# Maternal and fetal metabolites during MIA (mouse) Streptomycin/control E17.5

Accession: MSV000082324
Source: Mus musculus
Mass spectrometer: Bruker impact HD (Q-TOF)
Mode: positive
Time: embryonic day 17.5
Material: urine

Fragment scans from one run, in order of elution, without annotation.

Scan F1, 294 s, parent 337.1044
mz,intensity
83.024,9
132.989,13
154.965,9
159.118,14
193.002,9
194.995,9
215.061,8
221.033,7
256.127,12
277.962,10
278.146,10
292.964,8
309.039,10
311.904,6
335.166,10
335.226,6
337.103,100

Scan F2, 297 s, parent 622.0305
mz,intensity
129.052,4
158.968,5
168.971,6
187.887,6
204.982,8
208.960,7
212.919,5
213.925,4
254.924,4
256.962,4
258.988,5
324.362,8
352.943,11
359.043,4
361.041,4
378.980,5
418.887,4
452.816,4
460.876,4
467.230,4
514.386,6
526.963,4
540.009,10
553.078,4
569.286,8
580.940,4
599.017,7
622.028,100

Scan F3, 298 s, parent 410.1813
mz,intensity
82.941,12
90.065,13
97.027,12
145.104,13
159.027,12
164.930,9
173.099,13
189.093,9
190.086,12
204.099,10
205.106,10
216.067,12
217.119,10
218.117,30
219.120,12
222.041,13
230.826,10
231.108,10
232.120,12
234.146,100
235.154,10
249.147,11
322.890,9
329.074,12
348.954,9
351.002,10
362.177,11
367.011,11

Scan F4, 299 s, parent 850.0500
mz,intensity
80.944,9
173.990,12
214.085,9
244.922,9
299.934,15
304.914,9
434.934,9
456.067,12
456.234,14
482.844,11
503.915,13
534.959,9
543.979,10
577.436,13
606.985,17
614.853,9
640.136,10
655.976,16
675.983,19
677.986,14
684.330,12
690.391,11
693.910,9
710.787,21
745.788,12
807.990,100
809.015,22
850.046,36

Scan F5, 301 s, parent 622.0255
mz,intensity
157.058,8
182.970,8
192.962,7
209.949,9
223.991,8
232.923,7
238.977,10
262.849,10
287.944,12
289.942,10
311.955,7
314.946,9
315.040,8
331.957,13
353.956,14
367.234,7
393.971,6
416.967,9
418.893,11
457.976,8
462.115,8
462.982,6
484.836,6
521.939,11
534.088,6
562.964,7
581.388,7
622.033,100

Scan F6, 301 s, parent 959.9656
mz,intensity
362.916,8
368.008,8
372.147,11
461.050,9
462.008,9
464.895,8
470.979,9
486.114,8
491.824,9
492.166,13
562.829,8
574.760,9
584.162,11
602.895,8
653.734,11
673.096,8
674.923,14
704.803,10
722.757,8
761.427,13
775.012,9
778.880,9
783.822,8
797.976,11
814.788,10
848.870,10
956.101,8
959.955,100

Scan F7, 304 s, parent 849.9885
mz,intensity
86.097,9
185.165,8
213.161,15
226.115,7
245.918,6
247.128,6
282.181,8
295.108,6
322.986,6
328.148,5
342.268,7
360.210,10
395.266,6
404.988,6
507.973,7
547.831,5
583.350,6
600.368,6
604.830,11
605.323,8
613.804,6
655.970,6
722.142,9
726.405,8
749.145,6
808.009,55
808.965,7
849.989,100

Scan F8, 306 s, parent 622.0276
mz,intensity
212.912,5
245.944,4
267.943,15
274.934,4
279.070,6
313.104,5
328.161,9
332.930,5
336.944,6
344.978,5
349.912,5
356.834,5
371.964,6
411.991,10
430.903,5
435.674,9
438.897,5
439.028,5
469.939,7
482.838,6
482.872,6
500.879,7
502.876,8
525.344,4
540.003,7
560.774,5
560.862,8
622.029,100

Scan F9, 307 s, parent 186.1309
mz,intensity
81.033,12
89.032,7
101.962,7
117.001,7
117.938,9
119.951,7
125.966,9
127.092,10
128.088,8
131.995,11
144.993,8
145.106,16
148.903,12
149.080,11
159.992,7
161.970,7
162.998,32
163.076,12
163.117,100
163.942,5
169.121,9
170.016,9
179.974,5
181.122,49
183.128,7
186.128,34

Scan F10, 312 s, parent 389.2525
mz,intensity
83.006,4
107.969,5
150.025,4
154.939,6
162.063,7
167.041,5
183.993,5
193.122,6
200.997,5
240.194,3
251.887,3
269.074,3
276.157,4
280.911,4
285.059,4
286.980,4
288.945,5
304.885,6
307.067,9
326.025,3
327.134,9
329.024,7
344.886,5
366.963,5
371.114,5
387.197,8
387.237,11
389.252,100

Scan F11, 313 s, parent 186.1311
mz,intensity
78.002,9
84.959,13
97.994,8
99.062,14
119.947,7
127.097,26
143.958,9
145.102,21
146.106,9
160.040,9
163.003,37
163.115,100
163.940,7
164.122,13
165.066,5
174.985,9
176.975,13
181.013,15
181.127,47
186.132,48

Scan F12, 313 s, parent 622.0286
mz,intensity
175.041,6
191.956,5
195.955,4
241.958,8
243.945,4
263.956,7
271.054,6
273.176,7
287.025,4
287.936,7
288.964,7
309.949,7
328.901,6
360.973,5
393.164,5
411.977,4
414.002,6
432.848,7
448.973,5
457.083,5
466.969,5
539.985,8
540.021,7
556.109,5
558.007,5
560.959,6
590.807,6
622.033,100

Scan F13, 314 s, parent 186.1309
mz,intensity
75.027,7
77.005,6
93.006,7
117.978,6
121.982,4
125.059,5
127.092,8
143.958,5
145.103,28
146.965,4
159.972,7
163.115,100
163.211,3
163.938,8
164.018,11
164.122,15
165.112,8
181.125,42
182.130,12
186.133,21

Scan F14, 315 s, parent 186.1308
mz,intensity
75.026,3
103.992,6
107.034,6
109.045,6
116.971,6
117.976,5
118.987,6
125.986,6
127.095,5
129.094,11
145.103,20
146.102,9
161.952,4
163.000,13
163.091,8
163.116,100
163.924,5
165.014,9
173.975,10
181.128,44
182.015,7
182.123,4
186.132,22

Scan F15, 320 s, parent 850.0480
mz,intensity
143.052,9
175.985,8
183.109,11
227.928,13
245.939,14
313.044,8
399.072,8
402.842,7
431.947,8
451.946,7
471.948,7
484.890,7
564.229,10
614.132,11
632.803,10
635.984,10
655.987,10
675.960,8
677.011,8
696.013,9
736.848,7
748.300,8
790.718,7
807.928,24
807.993,100
809.015,13
847.556,8
850.046,34

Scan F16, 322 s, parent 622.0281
mz,intensity
134.919,7
181.083,7
204.976,10
217.058,9
225.929,8
281.109,7
288.898,8
291.365,7
295.046,7
305.953,7
320.944,7
337.119,7
344.910,9
403.387,10
413.957,7
420.816,7
447.114,8
475.980,12
500.880,13
500.982,7
506.824,7
508.336,11
510.789,7
558.009,12
560.899,10
562.931,12
583.045,10
622.030,100

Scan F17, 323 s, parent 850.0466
mz,intensity
158.964,8
272.093,5
317.946,5
328.972,5
341.909,5
342.791,5
412.920,6
414.887,5
471.968,10
497.894,6
500.075,7
523.871,5
550.771,5
553.035,5
555.030,5
563.949,8
579.012,5
609.896,6
632.843,8
642.891,5
716.003,5
731.759,7
788.926,6
808.007,100
809.010,13
840.556,5
847.043,6
850.038,21

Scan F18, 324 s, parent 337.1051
mz,intensity
83.024,8
119.085,10
163.077,6
193.007,7
201.076,7
203.142,9
216.982,4
220.812,9
234.924,11
272.993,8
274.969,6
293.020,8
319.154,9
331.144,8
335.188,5
335.215,21
337.107,100

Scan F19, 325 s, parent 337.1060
mz,intensity
80.948,5
83.021,17
135.003,11
158.964,5
164.909,7
221.082,9
248.051,5
256.070,5
273.131,6
279.043,11
283.061,6
284.101,7
295.025,7
317.193,6
319.294,12
321.210,6
321.239,6
331.225,6
337.107,100

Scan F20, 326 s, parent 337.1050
mz,intensity
135.000,6
137.978,12
163.087,9
185.056,10
188.105,9
193.006,7
218.069,7
231.101,6
233.974,7
242.249,7
250.940,6
261.101,7
268.953,6
272.164,12
273.182,6
278.966,4
279.190,8
294.088,11
299.098,9
310.870,7
311.949,5
313.205,5
337.105,100

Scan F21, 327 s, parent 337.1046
mz,intensity
83.022,6
145.043,6
149.131,11
158.966,6
159.026,8
183.086,8
198.992,6
207.146,6
210.916,9
232.924,13
233.079,11
247.040,8
250.847,8
251.924,6
252.881,5
274.149,12
278.181,5
279.025,6
291.020,8
312.381,9
317.000,6
335.045,5
335.209,5
337.105,100

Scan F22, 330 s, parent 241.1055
mz,intensity
89.064,13
115.950,10
123.117,8
133.012,5
139.106,5
175.029,6
181.016,6
184.024,8
195.123,9
195.140,7
223.173,8
241.104,100

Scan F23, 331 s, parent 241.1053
mz,intensity
114.922,4
137.092,9
149.997,6
164.965,7
164.992,10
169.125,4
183.130,9
184.101,6
216.129,10
223.175,5
241.106,100

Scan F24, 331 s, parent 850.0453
mz,intensity
171.072,7
197.131,7
230.959,6
330.965,6
336.935,7
402.892,9
413.972,13
431.906,6
454.272,7
522.830,6
543.954,6
559.955,9
563.976,6
600.357,8
604.884,6
653.028,7
655.973,11
671.573,8
675.985,14
678.441,6
697.008,7
759.028,10
775.903,7
808.001,100
808.946,8
809.010,20
816.674,6
850.053,58

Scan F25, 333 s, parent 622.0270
mz,intensity
83.022,8
131.962,7
143.055,7
199.079,8
212.916,6
245.939,7
253.013,11
287.949,13
289.942,7
331.951,6
351.956,12
357.359,10
362.819,7
372.873,7
384.870,9
412.444,8
413.980,7
415.788,6
433.981,7
442.836,8
442.980,6
475.922,7
477.992,12
492.189,9
535.243,7
558.005,10
583.552,7
622.030,100

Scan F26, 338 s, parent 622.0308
mz,intensity
145.132,8
188.959,7
210.916,9
225.931,8
225.969,9
229.087,7
245.935,8
253.938,9
267.948,12
287.953,8
288.923,8
300.957,9
305.919,9
309.963,9
319.811,8
323.180,9
326.874,8
374.865,10
393.973,11
394.974,8
400.940,9
456.994,9
477.980,18
494.011,9
509.015,10
530.767,10
604.056,8
622.028,100

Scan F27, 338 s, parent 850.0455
mz,intensity
132.989,7
175.998,9
193.080,9
245.929,8
334.010,10
352.968,9
356.958,6
361.976,8
394.906,9
402.828,11
406.995,7
411.951,8
422.971,7
439.074,11
466.853,8
513.058,8
568.739,8
630.910,7
634.270,8
675.975,20
695.976,7
719.350,7
788.022,8
807.866,7
808.002,100
808.994,9
809.125,7
850.053,33

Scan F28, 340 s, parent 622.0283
mz,intensity
90.978,7
229.956,7
245.937,14
248.918,9
269.931,7
274.937,7
288.932,7
311.954,7
326.984,7
347.896,8
353.190,9
356.888,12
427.191,7
429.198,8
434.884,10
444.942,8
456.823,7
496.565,7
498.189,12
498.847,11
499.158,8
503.892,7
516.839,7
539.961,13
564.858,8
574.859,9
596.853,7
622.028,100

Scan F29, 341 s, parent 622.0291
mz,intensity
227.965,8
261.137,13
289.933,7
292.930,8
299.888,9
309.138,7
313.954,7
348.972,8
372.940,7
375.763,6
386.944,6
392.975,8
404.902,10
416.000,8
432.817,7
450.903,7
455.980,8
477.989,9
478.998,6
482.957,7
504.192,8
513.304,9
516.346,8
539.992,12
540.517,8
579.195,9
579.853,8
622.026,100

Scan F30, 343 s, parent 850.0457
mz,intensity
129.102,5
138.053,6
159.061,6
173.948,5
186.085,7
257.105,5
308.978,7
309.971,5
342.912,5
359.888,5
375.073,7
408.862,7
425.233,5
449.961,6
473.225,6
496.826,5
521.128,5
629.984,5
631.010,7
652.837,5
681.010,5
715.289,6
744.740,5
808.002,100
809.003,16
812.773,6
837.080,8
850.037,35

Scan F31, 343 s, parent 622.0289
mz,intensity
162.966,6
172.035,12
185.978,6
204.970,11
246.006,7
248.911,6
271.923,6
283.959,9
294.892,8
340.073,6
371.956,9
380.878,6
393.968,9
394.964,6
402.921,8
424.938,10
438.926,6
491.045,10
501.330,7
520.191,9
521.883,7
540.003,10
541.275,6
551.900,9
559.541,8
560.057,6
620.231,9
622.022,100

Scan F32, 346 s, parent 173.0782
mz,intensity
104.005,11
122.025,16
130.959,9
132.005,7
144.001,18
150.016,72
151.018,10
152.078,5
157.071,9
173.078,100

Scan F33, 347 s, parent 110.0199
mz,intensity
87.004,53
96.011,100
99.014,44
110.021,17

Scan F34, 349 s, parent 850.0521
mz,intensity
129.101,13
158.967,11
187.147,11
234.966,11
246.914,15
279.152,12
308.959,20
319.933,15
332.927,11
359.956,12
461.000,21
540.977,11
583.960,11
634.725,14
645.111,12
655.976,12
675.974,11
744.131,13
744.764,12
759.690,16
760.355,22
778.969,13
787.047,12
789.983,20
807.912,16
807.997,100
809.005,43
810.002,12

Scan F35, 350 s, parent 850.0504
mz,intensity
140.068,9
149.938,7
198.091,7
227.929,8
241.132,9
245.937,8
255.982,7
279.133,8
324.915,9
398.886,8
423.767,8
426.893,8
450.887,8
523.949,7
543.976,8
563.959,12
603.661,10
659.998,8
675.985,23
743.852,8
757.800,10
758.404,8
792.891,7
807.997,100
808.635,8
808.998,31
816.734,8
850.042,47

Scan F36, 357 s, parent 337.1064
mz,intensity
80.951,5
140.066,9
152.090,5
173.994,6
211.998,11
221.151,3
229.040,5
245.119,4
252.990,4
268.938,5
274.173,10
276.966,6
284.163,5
292.934,6
296.960,8
301.931,5
317.203,6
319.277,4
332.974,6
335.200,6
337.103,100

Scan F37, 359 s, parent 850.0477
mz,intensity
80.946,7
84.074,7
129.093,7
143.058,6
158.966,9
182.083,6
209.094,8
212.901,6
252.152,7
340.805,9
346.902,8
382.981,8
420.760,7
541.916,9
544.877,6
569.715,6
578.821,9
634.756,7
646.745,10
655.972,7
675.987,14
701.202,7
745.042,7
807.893,17
808.000,100
809.005,12
811.006,7
850.047,40

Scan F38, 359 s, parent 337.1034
mz,intensity
79.023,8
83.021,5
98.988,9
143.025,5
171.926,9
194.957,8
195.069,8
199.028,8
207.080,13
214.955,10
232.917,5
259.957,6
265.006,8
273.218,9
287.996,6
291.858,6
292.971,11
294.920,6
310.916,7
313.936,15
315.897,6
321.169,6
321.289,8
333.114,4
335.218,25
337.108,100

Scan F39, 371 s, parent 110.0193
mz,intensity
87.004,100
95.856,19
97.010,38
98.013,65
99.014,37
107.019,51

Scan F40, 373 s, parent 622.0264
mz,intensity
86.096,8
134.020,11
191.102,9
228.911,9
255.302,7
270.937,8
307.057,10
325.071,8
351.973,12
365.986,8
402.851,10
405.891,9
408.910,11
438.908,8
462.915,9
464.993,12
477.980,8
485.043,7
485.966,8
500.931,8
507.857,8
508.735,8
522.805,9
540.018,16
558.034,10
577.409,8
616.297,9
622.027,100

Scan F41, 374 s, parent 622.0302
mz,intensity
120.988,12
158.963,7
164.919,7
188.926,9
227.930,8
232.924,9
246.917,9
247.931,13
250.877,7
267.940,8
270.995,7
293.104,6
312.989,11
338.924,12
351.068,11
352.925,13
393.971,14
396.058,11
454.886,8
477.018,8
500.916,9
539.996,9
541.013,8
544.731,10
554.722,9
558.020,14
577.274,9
622.027,100

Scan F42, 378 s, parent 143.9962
mz,intensity
83.021,100
84.956,26
102.096,14
102.971,9
122.020,49
133.980,11
135.972,7
140.032,8
142.020,15
144.000,8

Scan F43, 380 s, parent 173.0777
mz,intensity
88.016,24
89.965,11
104.008,24
122.022,22
125.989,11
132.004,19
149.939,13
149.988,11
150.012,33
151.021,14
155.972,17
173.078,100

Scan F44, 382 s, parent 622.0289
mz,intensity
77.039,5
158.961,14
164.034,10
168.006,6
230.975,5
232.923,8
244.925,7
248.003,5
250.971,6
251.965,8
288.931,5
290.927,7
302.893,7
321.245,6
330.949,6
334.012,7
337.936,6
350.036,9
352.946,6
373.944,7
393.974,7
414.875,6
418.868,6
434.866,7
505.001,6
534.817,7
590.316,7
622.025,100

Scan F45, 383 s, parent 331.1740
mz,intensity
83.022,23
113.059,100
114.063,7
133.100,7
137.004,7
149.060,20
150.062,7
151.100,14
191.023,13
204.922,6
230.994,8
237.886,8
245.078,9
248.990,8
249.012,7
273.013,17
282.842,7
282.869,5
288.950,20
290.145,6
291.023,19
292.029,7
306.859,7
308.989,8
311.223,7
313.208,8
315.247,9
328.739,6

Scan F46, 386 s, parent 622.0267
mz,intensity
149.950,5
254.916,5
274.936,5
287.947,7
288.024,7
319.982,5
328.775,5
337.091,5
340.851,5
345.850,6
348.935,6
362.848,6
368.888,5
386.876,5
399.798,7
413.977,14
415.850,8
440.325,5
443.048,5
484.982,5
492.967,6
520.918,5
533.938,5
536.945,5
540.001,10
543.024,6
558.014,6
622.025,100

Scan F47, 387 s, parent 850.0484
mz,intensity
157.132,20
184.069,14
221.152,10
228.067,11
248.914,9
276.974,12
323.189,11
342.924,9
357.953,10
364.916,11
449.149,11
450.913,11
470.780,10
492.802,16
498.826,9
530.841,11
530.908,9
560.295,11
576.770,11
617.974,12
675.987,32
724.876,12
735.295,11
751.332,10
808.000,100
809.008,18
846.443,14
850.045,51

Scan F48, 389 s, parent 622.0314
mz,intensity
107.969,7
115.954,7
135.000,10
171.948,6
185.946,8
196.962,6
197.034,7
204.978,8
250.931,7
288.903,7
330.911,10
342.979,7
396.910,12
415.970,10
443.195,7
449.889,6
456.851,6
458.840,6
467.782,6
477.990,12
480.190,6
490.469,9
505.096,6
520.836,8
539.181,9
558.022,7
619.167,7
622.023,100

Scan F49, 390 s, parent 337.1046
mz,intensity
80.948,6
83.020,7
89.061,6
128.116,5
133.086,6
134.998,5
142.945,5
159.967,6
164.938,6
178.050,9
180.867,5
194.951,8
214.995,7
252.962,8
258.880,5
292.853,5
295.024,7
307.966,6
308.906,6
335.218,18
337.106,100

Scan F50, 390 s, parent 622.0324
mz,intensity
130.932,7
175.035,10
182.029,8
252.870,7
252.931,6
256.892,7
291.936,5
320.795,7
351.956,7
353.149,8
356.903,8
362.875,6
384.799,7
392.039,7
424.880,7
427.043,6
455.988,6
466.841,6
486.727,9
490.206,6
490.908,7
516.428,10
535.008,13
548.537,7
556.926,6
558.969,8
619.445,7
622.031,100

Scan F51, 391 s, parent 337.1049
mz,intensity
83.016,7
142.947,4
202.915,7
235.164,6
249.102,4
250.926,6
267.070,5
276.168,5
283.959,6
286.994,7
292.958,7
317.151,7
317.956,8
335.167,7
335.218,19
337.105,100
